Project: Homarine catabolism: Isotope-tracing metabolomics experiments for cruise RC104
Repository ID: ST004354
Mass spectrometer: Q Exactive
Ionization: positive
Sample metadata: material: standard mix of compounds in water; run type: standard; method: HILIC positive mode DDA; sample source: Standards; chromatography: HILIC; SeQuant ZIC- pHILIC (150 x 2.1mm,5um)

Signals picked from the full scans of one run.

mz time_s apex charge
460.149 89 2.8e5 1
432.118 90 2.3e5 1
437.073 90 6.0e4 1
149.023 91 1.4e5 -
396.259 91 3.8e4 1
248.113 93 6.2e4 1
223.096 93 3.9e4 -
101.060 94 8.6e5 -
352.233 94 4.8e5 1
248.149 94 1.6e5 1
221.184 94 1.2e5 1
264.180 94 9.9e4 1
234.097 94 4.5e4 -
251.185 94 4.4e4 -
173.081 94 4.4e4 -
220.118 96 5.6e5 1
380.264 96 5.5e4 1
380.228 96 5.4e4 1
263.168 96 4.3e4 -
207.159 97 4.5e5 1
224.185 97 3.0e5 1
218.102 97 1.8e5 1
250.165 97 4.9e4 -
151.096 97 4.8e4 -
366.212 99 4.8e4 1
268.212 99 4.3e4 1
204.087 100 1.5e6 1
234.133 100 8.0e5 1
232.118 100 3.8e5 1
364.196 100 3.1e5 1
201.076 100 4.3e4 -
102.055 100 4.1e4 -
260.164 101 1.6e6 1
308.206 101 7.5e5 1
159.102 101 5.0e5 1
336.165 101 1.4e5 1
292.175 101 8.2e4 1
91.055 101 5.0e4 -
98.072 103 3.8e4 -
102.063 107 4.8e4 -
128.071 107 4.5e4 -
324.201 107 3.7e4 -
188.092 107 3.7e4 -
115.076 108 8.8e5 1
260.149 108 4.7e5 1
133.086 108 3.5e5 1
217.107 108 3.0e5 -
130.086 108 2.5e5 1
217.078 108 1.1e5 1
156.138 108 8.1e4 1
271.115 108 7.1e4 -
137.163 110 1.6e6 1
294.191 110 1.5e6 1
87.045 110 7.6e5 1
145.086 110 5.6e5 1
133.138 110 4.4e5 1
350.181 110 3.1e5 1
266.160 110 2.3e5 1
322.149 110 1.5e5 1
225.196 110 9.9e4 1
134.145 110 9.6e4 -
132.132 110 4.3e4 -
250.128 111 4.1e5 1
233.102 111 1.7e5 1
327.030 111 1.2e5 1
84.045 111 1.2e5 -
138.167 111 1.1e5 -
305.049 111 1.0e5 1
328.124 111 6.7e4 -
129.055 111 6.1e4 -
101.024 111 5.5e4 -
85.065 111 4.2e4 -
223.125 112 3.5e5 1
147.065 112 5.1e4 -
219.123 114 3.8e4 -
292.139 115 5.5e5 1
116.071 117 1.4e5 1
275.112 117 4.3e4 -
320.170 118 5.8e5 1
246.134 119 4.9e5 1
257.099 119 4.6e4 -
280.175 121 7.7e5 1
117.055 121 2.4e5 1
119.070 121 1.6e5 1
252.144 121 1.5e5 1
203.091 122 1.4e5 1
264.144 125 6.2e5 1
236.113 125 3.3e5 1
219.086 126 1.1e5 1
115.039 126 9.0e4 -
102.092 126 7.5e4 -
241.068 126 7.4e4 -
133.050 126 3.9e4 -
278.160 132 2.3e6 1
131.070 132 6.7e5 1
148.097 132 5.9e5 1
176.128 132 1.2e5 1
255.084 132 9.1e4 1
322.186 134 2.6e5 1
223.046 134 1.2e5 -
268.103 134 1.2e5 1
206.043 134 6.0e4 1
177.040 134 6.0e4 -
326.059 134 3.8e4 -
277.128 134 3.7e4 -
334.149 135 7.4e5 1
80.050 135 1.5e5 -
290.160 135 4.5e4 -
328.057 135 3.9e4 -
306.118 137 3.9e5 1
223.200 139 3.3e5 1
219.175 139 4.4e4 -
205.190 139 4.1e4 -
294.154 139 3.7e4 -
276.144 142 1.6e6 1
248.113 142 1.4e6 1
318.154 142 3.6e5 1
231.086 142 3.4e5 1
290.123 142 2.3e5 1
113.060 142 1.7e5 -
253.068 142 5.4e4 -
336.165 142 4.4e4 -
213.076 142 4.2e4 -
264.144 143 8.3e6 1
85.029 143 2.2e6 1
134.081 143 2.0e6 1
117.055 143 1.1e6 1
236.113 143 1.1e6 1
241.068 143 5.8e5 1
120.066 143 4.5e5 -
162.112 143 1.5e5 -
257.042 143 1.2e5 -
277.139 143 1.1e5 -
336.111 143 5.5e4 -
151.096 143 5.0e4 -
98.060 143 4.5e4 -
232.119 143 4.4e4 -
138.066 143 3.9e4 -
118.032 145 6.9e5 1
239.139 145 5.4e5 1
221.185 145 3.7e5 1
90.038 145 2.3e5 1
129.055 145 1.1e5 -
288.108 145 1.1e5 1
217.159 145 1.1e5 -
318.166 145 9.8e4 -
316.139 145 8.5e4 1
284.253 145 7.3e4 -
115.076 145 6.9e4 -
191.029 145 6.9e4 -
147.065 145 6.8e4 -
101.024 145 6.7e4 -
219.086 145 5.5e4 -
174.112 145 5.5e4 -
258.133 145 5.2e4 -
175.179 145 4.8e4 -
261.121 145 4.8e4 -
260.149 145 4.0e4 -
452.249 145 3.9e4 -
256.165 145 3.8e4 -
251.088 145 3.7e4 -
217.107 145 3.7e4 -
206.102 146 3.8e6 1
234.133 146 3.5e6 1
87.045 146 2.0e6 1
189.076 146 5.6e5 1
211.058 146 4.4e5 1
103.039 146 1.9e5 -
171.065 146 1.4e5 -
262.128 146 1.2e5 1
128.071 146 1.1e5 -
227.031 146 5.3e4 -
306.100 146 4.1e4 -
133.086 146 3.7e4 -
298.097 148 2.3e6 1
136.062 148 2.4e5 1
220.082 150 2.2e5 -
268.103 150 6.7e4 1
223.046 153 6.2e4 1
350.057 168 4.5e4 1
287.061 170 7.8e4 1
396.209 170 4.2e4 1
288.155 170 4.1e4 1
127.050 173 2.3e5 -
265.079 173 1.5e5 -
140.170 198 3.7e4 -
141.079 200 2.6e5 1
140.082 202 2.4e7 1
81.045 202 1.9e5 -
153.077 203 8.2e4 -
192.087 204 3.8e4 -
233.040 206 7.6e4 -
139.995 206 5.9e4 -
166.010 206 3.7e4 -
122.071 208 9.0e4 -
139.995 210 4.4e4 -
91.055 211 1.6e5 -
64.017 211 9.8e4 -
60.064 211 4.4e4 -
84.058 211 4.3e4 -
